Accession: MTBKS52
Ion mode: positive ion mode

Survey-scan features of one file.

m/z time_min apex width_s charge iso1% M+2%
580.290 11.14 2.3e1 3 - - -
632.218 11.15 2.1e1 5 - - -
115.972 11.15 2.0e1 8 - - -
156.997 11.15 9.1e0 3 - - -
113.020 11.17 1.7e1 7 - - -
112.970 11.17 9.1e0 4 - - -
138.988 11.18 9.3e0 4 - - -
201.013 11.19 1.7e1 6 - - -
110.521 11.20 9.1e0 2 - - -
102.035 11.20 6.7e0 6 - - -
101.013 11.20 5.1e0 2 - - -
291.204 11.20 5.1e0 4 - - -
182.987 11.20 2.8e1 3 - - -
636.229 11.20 1.1e1 3 - - -
581.290 11.20 9.1e0 4 - - -
112.966 11.20 8.1e0 3 - - -
452.247 11.21 1.8e1 3 - - -
497.315 11.21 1.3e1 4 - - -
117.963 11.22 1.1e1 4 - - -
145.958 11.22 1.0e1 5 - - -
130.973 11.23 2.2e1 6 - - -
159.973 11.23 1.1e1 7 - - -
479.302 11.25 3.1e1 4 - - -
143.967 11.25 2.2e1 5 - - -
142.994 11.25 1.3e1 4 - - -
139.025 11.25 5.0e0 4 - - -
353.279 11.26 3.9e1 4 - - -
169.988 11.26 7.1e0 7 - - -
183.966 11.26 4.3e0 5 - - -
128.957 11.26 2.9e1 13 - - -
467.151 11.26 1.0e1 3 - - -
112.521 11.27 1.8e1 5 - - -
101.077 11.27 1.2e1 5 - - -
102.101 11.27 1.0e1 4 - - -
102.038 11.27 6.5e0 3 - - -
505.273 11.28 3.8e1 7 - - -
558.197 11.28 2.4e1 7 1 42 -
112.961 11.28 9.1e0 3 - - -
158.967 11.29 4.1e1 6 - - -
115.973 11.29 2.6e1 3 - - -
184.995 11.29 2.6e1 19 - - -
114.022 11.29 7.1e0 4 - - -
102.128 11.29 5.1e0 6 - - -
100.016 11.30 1.0e1 11 - - -
130.978 11.31 1.3e1 3 - - -
569.258 11.31 7.1e0 3 - - -
532.230 11.31 5.1e0 2 - - -
111.522 11.32 2.7e1 10 - - -
102.096 11.32 1.2e1 4 - - -
142.965 11.32 7.2e0 4 - - -
469.246 11.33 4.2e1 7 - - -
100.012 11.33 9.5e0 6 - - -
596.319 11.34 1.2e1 7 - - -
470.261 11.34 1.1e1 3 - - -
636.224 11.34 7.1e0 7 - - -
635.211 11.36 2.4e1 5 - - -
529.255 11.36 9.1e0 5 - - -
125.967 11.37 6.7e0 3 - - -
143.964 11.37 2.7e1 9 - - -
159.973 11.38 6.1e0 4 - - -
101.015 11.38 5.1e0 6 - - -
182.993 11.40 2.5e1 5 - - -
287.638 11.40 1.7e1 8 - - -
102.096 11.40 1.6e1 5 - - -
561.190 11.40 8.5e0 4 - - -
185.995 11.40 8.0e0 4 - - -
527.249 11.41 1.8e1 3 - - -
158.968 11.42 3.5e1 4 - - -
452.257 11.42 2.7e1 5 - - -
169.980 11.42 9.1e0 5 - - -
115.969 11.42 2.3e1 8 - - -
111.526 11.42 2.3e1 8 - - -
619.266 11.42 1.8e1 6 - - -
128.957 11.43 2.5e1 5 - - -
355.275 11.43 7.1e0 4 - - -
102.131 11.44 7.1e0 6 - - -
182.196 11.44 4.3e0 3 - - -
412.224 11.46 1.8e1 7 - - -
101.509 11.46 7.1e0 7 - - -
521.637 11.46 5.1e0 4 - - -
159.978 11.47 8.1e0 4 - - -
110.023 11.48 2.8e1 3 - - -
100.017 11.48 1.4e1 10 - - -
523.303 11.48 1.3e1 4 - - -
313.924 11.49 6.1e0 7 - - -
114.975 11.49 5.7e0 4 - - -
354.286 11.50 2.9e1 5 - - -
165.989 11.50 8.8e0 4 - - -
337.283 11.51 4.1e1 13 - - -
507.296 11.51 1.8e1 5 - - -
111.990 11.51 1.1e1 8 - - -
653.217 11.52 6.1e0 4 - - -
568.252 11.53 1.2e1 10 - - -
569.237 11.53 1.0e1 5 - - -
354.276 11.53 2.5e1 4 - - -
155.004 11.53 2.3e1 3 - - -
243.889 11.53 1.0e1 4 - - -
515.326 11.53 8.1e0 6 - - -
128.956 11.54 2.5e1 5 - - -
102.094 11.54 1.2e1 3 - - -
169.988 11.54 8.5e0 3 - - -
125.968 11.54 8.1e0 4 - - -
333.253 11.56 3.6e1 8 - - -
115.967 11.56 2.0e1 5 - - -
113.021 11.56 1.6e1 9 - - -
165.995 11.59 1.3e1 7 - - -
102.132 11.60 8.1e0 10 - - -
259.220 11.61 1.1e1 4 - - -
460.303 11.61 8.4e0 4 - - -
469.246 11.62 3.7e1 11 - - -
561.193 11.62 1.3e1 3 - - -
100.013 11.62 1.2e1 6 - - -
111.968 11.62 5.9e0 5 - - -
130.018 11.63 5.1e0 4 - - -
204.148 11.64 5.1e0 6 - - -
139.026 11.64 4.1e0 5 - - -
452.247 11.64 1.8e1 8 - - -
165.985 11.64 9.1e0 7 - - -
179.000 11.64 5.1e0 7 - - -
184.992 11.65 2.7e1 8 - - -
471.154 11.66 7.1e0 3 - - -
113.019 11.67 2.0e1 6 - - -
101.513 11.67 7.1e0 2 - - -
537.307 11.68 1.6e1 7 - - -
158.013 11.69 7.1e0 6 - - -
242.893 11.69 5.6e0 6 - - -
102.034 11.69 5.1e0 2 - - -
143.963 11.70 2.9e1 8 - - -
128.957 11.70 1.7e1 8 - - -
144.989 11.70 8.1e0 3 - - -
117.961 11.70 8.1e0 5 - - -
579.301 11.70 4.1e1 10 - - -
100.512 11.71 3.9e1 52 - - -
489.269 11.71 2.7e1 7 - - -
598.309 11.71 6.1e0 4 - - -
111.978 11.72 1.2e1 4 - - -
241.888 11.73 1.2e1 3 - - -
182.188 11.73 6.1e0 4 - - -
546.378 11.73 4.1e0 4 - - -
171.998 11.75 8.1e0 4 - - -
109.103 11.75 5.1e0 2 - - -
125.973 11.75 7.5e0 5 - - -
107.076 11.75 5.5e0 5 - - -
102.508 11.75 4.1e0 4 - - -
100.017 11.76 1.2e1 5 - - -
158.007 11.76 8.1e0 4 - - -
182.195 11.77 4.1e0 4 - - -
115.970 11.78 2.3e1 11 - - -
101.073 11.78 1.2e1 5 - - -
112.520 11.79 2.0e1 11 - - -
243.906 11.79 1.0e1 5 - - -
490.274 11.81 1.5e1 3 - - -
114.029 11.81 7.1e0 3 - - -
245.879 11.81 7.1e0 3 - - -
128.028 11.81 5.9e0 4 - - -
146.984 11.82 5.1e0 5 - - -
115.967 11.83 2.6e1 3 - - -
223.988 11.83 1.4e1 3 - - -
111.793 11.83 6.1e0 4 - - -
102.512 11.83 5.1e0 7 - - -
141.005 11.85 1.9e1 4 - - -
101.512 11.86 7.1e0 6 - - -
100.013 11.86 1.5e1 6 - - -
143.966 11.89 3.7e1 8 - - -
522.297 11.89 2.6e1 4 - - -
113.020 11.89 2.3e1 6 - - -
115.971 11.89 2.3e1 6 - - -
146.990 11.89 6.1e0 5 - - -
242.899 11.89 6.1e0 7 - - -
336.291 11.92 2.4e1 3 - - -
291.261 11.92 2.2e1 6 - - -
117.961 11.92 1.0e1 5 - - -
124.965 11.92 8.1e0 5 - - -
468.399 11.92 1.5e1 4 - - -
261.231 11.92 1.0e1 6 - - -
166.985 11.92 5.1e0 4 - - -
445.323 11.93 3.6e1 5 - - -
523.291 11.93 8.1e0 3 - - -
114.979 11.93 7.1e0 3 - - -
110.527 11.93 6.1e0 6 - - -
313.241 11.94 2.6e1 4 - - -
241.892 11.94 2.2e1 8 - - -
113.022 11.94 1.8e1 4 - - -
101.013 11.94 7.1e0 6 - - -
396.347 11.95 4.1e1 6 1 17 -
155.975 11.95 4.1e0 4 - - -
101.971 11.96 5.1e0 3 - - -
379.314 11.97 4.3e1 12 - - -
322.303 11.97 1.3e1 4 - - -
142.992 11.97 1.3e1 9 - - -
410.360 11.97 3.4e1 10 - - -
352.317 11.97 1.8e1 4 - - -
100.014 11.97 1.2e1 6 - - -
178.997 11.97 6.1e0 5 - - -
121.130 11.97 4.1e0 7 - - -
112.966 11.98 7.1e0 9 - - -
101.510 11.98 6.2e0 5 - - -
438.390 11.99 7.3e0 5 - - -
380.347 12.01 4.3e1 5 - - -
169.993 12.01 7.1e0 4 - - -
102.506 12.01 5.1e0 3 - - -
484.402 12.03 2.8e1 6 - - -
141.006 12.03 1.8e1 6 - - -
156.990 12.03 9.1e0 3 - - -
143.967 12.04 3.5e1 8 - - -
137.971 12.04 1.2e1 5 - - -
114.020 12.04 7.1e0 6 - - -
140.997 12.05 1.7e1 5 - - -
130.972 12.05 1.5e1 3 - - -
124.961 12.05 7.1e0 4 - - -
102.036 12.05 4.1e0 5 - - -
182.980 12.06 4.4e1 4 - - -
111.985 12.07 1.2e1 8 - - -
529.428 12.07 7.1e0 7 - - -
292.274 12.07 5.1e0 4 - - -
354.935 12.07 5.1e0 5 - - -
440.374 12.08 3.6e1 4 - - -
113.020 12.08 2.0e1 4 - - -
101.009 12.08 5.1e0 11 - - -
158.968 12.08 3.4e1 10 - - -
112.520 12.08 2.5e1 10 - - -
223.996 12.08 1.4e1 5 - - -
528.414 12.09 1.8e1 5 - - -
616.450 12.09 4.1e0 4 - - -
115.969 12.10 2.8e1 17 - - -
410.356 12.10 2.6e1 5 - - -
101.014 12.10 6.9e0 8 - - -
619.311 12.10 5.1e0 4 - - -
114.019 12.11 7.1e0 4 - - -
110.524 12.11 7.1e0 4 - - -
415.308 12.12 2.3e1 4 - - -
112.967 12.12 9.8e0 3 - - -
180.000 12.13 4.1e0 3 - - -
371.286 12.13 1.7e1 8 - - -
101.070 12.13 1.0e1 4 - - -
145.965 12.13 9.1e0 3 - - -
107.071 12.13 4.1e0 7 - - -
108.971 12.13 4.1e0 3 - - -
153.960 12.14 1.1e1 4 - - -
441.375 12.14 1.1e1 6 - - -
109.021 12.14 7.1e0 4 - - -
440.366 12.15 2.9e1 5 - - -
100.014 12.15 1.5e1 7 - - -
138.978 12.15 1.2e1 7 - - -
127.976 12.16 4.1e0 3 - - -
137.970 12.17 1.4e1 6 - - -
114.972 12.17 5.1e0 5 - - -
433.248 12.18 1.0e1 4 - - -
159.985 12.18 8.1e0 6 - - -
366.332 12.19 3.5e1 5 - - -
184.991 12.19 3.4e1 5 - - -
158.967 12.19 2.8e1 15 - - -
415.313 12.19 2.6e1 5 - - -
336.300 12.19 2.3e1 3 - - -
485.398 12.19 6.5e0 2 - - -
401.302 12.19 4.3e1 6 - - -
358.279 12.19 1.3e1 4 - - -
169.981 12.19 6.1e0 4 - - -
241.890 12.21 2.2e1 8 - - -
165.994 12.21 1.9e1 14 - - -
110.518 12.23 7.1e0 5 - - -
416.326 12.23 5.1e0 5 - - -
155.003 12.24 2.2e1 5 - - -
125.968 12.24 1.6e1 2 - - -
117.961 12.24 1.0e1 8 - - -
101.511 12.24 1.0e1 4 - - -
101.074 12.24 9.1e0 4 - - -
102.034 12.24 8.2e0 3 - - -
185.991 12.25 1.1e1 3 - - -
182.978 12.26 4.2e1 5 - - -
100.016 12.26 1.6e1 18 - - -
184.991 12.27 4.2e1 10 - - -
243.895 12.27 1.4e1 5 - - -
196.007 12.27 5.8e0 4 - - -
111.524 12.28 3.8e1 46 - - -
113.020 12.30 2.4e1 26 - - -
138.983 12.30 9.1e0 5 - - -
155.969 12.30 5.1e0 5 - - -
126.982 12.30 4.8e0 4 - - -
109.527 12.30 4.1e0 4 - - -
100.966 12.30 6.1e0 6 - - -
101.008 12.30 4.1e0 4 - - -
522.354 12.32 2.4e1 5 - - -
112.522 12.32 2.3e1 16 - - -
114.017 12.32 7.7e0 8 - - -
124.957 12.32 5.5e0 4 - - -
115.972 12.33 2.8e1 15 - - -
130.017 12.33 5.1e0 4 - - -
113.970 12.34 4.3e1 47 - - -
115.968 12.35 1.9e1 4 - - -
125.965 12.35 1.3e1 5 - - -
111.985 12.35 6.1e0 4 3 33 -
196.002 12.35 9.1e0 6 - - -
110.023 12.36 3.5e1 35 - - -
128.959 12.37 1.9e1 13 - - -
101.013 12.38 1.0e1 7 - - -
143.966 12.39 4.1e1 22 - - -
137.968 12.39 1.8e1 4 - - -
159.972 12.40 7.1e0 4 - - -
101.018 12.40 7.1e0 6 - - -
126.974 12.40 6.9e0 9 - - -
151.991 12.41 4.6e0 3 - - -
102.099 12.41 1.2e1 3 - - -
340.364 12.41 7.1e0 4 - - -
110.523 12.41 6.9e0 3 - - -
155.009 12.42 1.1e1 4 - - -
196.004 12.42 7.1e0 4 - - -
140.960 12.43 1.4e1 6 - - -
111.981 12.43 8.1e0 5 - - -
102.036 12.44 6.1e0 6 - - -
108.964 12.46 7.0e0 4 - - -
433.253 12.47 9.1e0 3 - - -
158.965 12.48 2.2e1 3 - - -
243.896 12.49 1.7e1 7 - - -
149.033 12.50 2.3e1 5 - - -
224.000 12.50 1.8e1 5 - - -
110.524 12.50 9.1e0 4 - - -
158.005 12.50 8.5e0 5 - - -
124.965 12.50 8.1e0 4 - - -
149.955 12.50 5.2e0 8 - - -
138.979 12.51 1.3e1 7 - - -
102.095 12.52 1.2e1 4 - - -
114.019 12.52 6.7e0 12 - - -
283.230 12.52 4.1e0 2 - - -
223.994 12.52 1.7e1 8 - - -
112.978 12.52 8.1e0 4 - - -
108.977 12.52 5.1e0 6 - - -
256.935 12.53 7.1e0 5 - - -
429.335 12.54 9.2e0 7 - - -
231.957 12.54 6.1e0 4 - - -
100.964 12.55 4.1e0 4 - - -
158.968 12.57 2.5e1 3 - - -
145.959 12.57 1.9e1 5 - - -
115.968 12.57 2.2e1 5 - - -
140.959 12.57 1.1e1 6 - - -
109.021 12.57 5.1e0 3 - - -
102.128 12.57 5.1e0 5 - - -
415.292 12.57 5.0e0 5 - - -
138.988 12.59 1.2e1 5 - - -
149.029 12.60 2.7e1 5 - - -
182.196 12.60 5.1e0 4 - - -
112.354 12.60 4.1e0 4 - - -
241.892 12.61 2.0e1 3 - - -
108.023 12.61 4.1e0 3 - - -
102.515 12.61 4.1e0 5 - - -
128.960 12.62 1.5e1 7 - - -
513.402 12.62 6.0e0 3 - - -
101.014 12.63 7.1e0 5 - - -
110.523 12.63 6.1e0 4 - - -
313.906 12.63 1.0e1 5 - - -
138.981 12.65 1.1e1 4 - - -
126.972 12.65 6.1e0 2 - - -
563.222 12.65 4.1e0 3 - - -
149.029 12.68 1.9e1 5 - - -
165.993 12.68 1.9e1 4 - - -
141.001 12.68 2.6e1 11 - - -
128.955 12.68 1.8e1 3 - - -
140.960 12.68 1.3e1 4 - - -
424.367 12.68 1.0e1 4 - - -
286.924 12.68 4.1e0 6 - - -
117.962 12.69 1.2e1 7 - - -
242.897 12.69 9.1e0 6 - - -
149.954 12.69 6.6e0 4 - - -
102.133 12.70 8.5e0 6 - - -
145.959 12.71 2.0e1 3 - - -
159.977 12.71 5.5e0 3 - - -
101.016 12.72 8.1e0 5 - - -
155.004 12.73 1.8e1 16 - - -
137.968 12.73 9.1e0 3 - - -
109.024 12.73 4.1e0 4 - - -
223.998 12.74 2.2e1 4 - - -
101.514 12.74 1.0e1 5 - - -
510.315 12.74 6.4e0 5 - - -
117.965 12.74 1.3e1 3 - - -
144.993 12.74 8.1e0 4 - - -
113.516 12.74 5.1e0 4 - - -
102.126 12.74 5.1e0 3 - - -
335.278 12.75 1.0e1 5 - - -
183.968 12.75 7.1e0 3 - - -
112.125 12.75 4.1e0 4 - - -
182.976 12.77 4.1e1 10 - - -
429.328 12.77 3.2e1 11 - - -
100.017 12.77 1.7e1 3 - - -
130.967 12.77 1.2e1 6 - - -
102.097 12.77 7.1e0 3 - - -
110.978 12.77 6.1e0 2 - - -
155.969 12.77 6.1e0 5 - - -
424.366 12.78 1.3e1 3 - - -
313.904 12.78 8.1e0 3 - - -
101.510 12.79 1.2e1 6 - - -
407.349 12.79 1.2e1 4 - - -
286.911 12.79 7.1e0 3 - - -
113.020 12.80 2.9e1 20 - - -
140.957 12.80 1.3e1 5 - - -
110.523 12.80 8.1e0 4 - - -
108.964 12.80 5.1e0 5 - - -
110.022 12.81 3.2e1 17 - - -
241.889 12.81 3.1e1 10 - - -
145.964 12.81 2.1e1 7 - - -
101.076 12.81 1.5e1 9 - - -
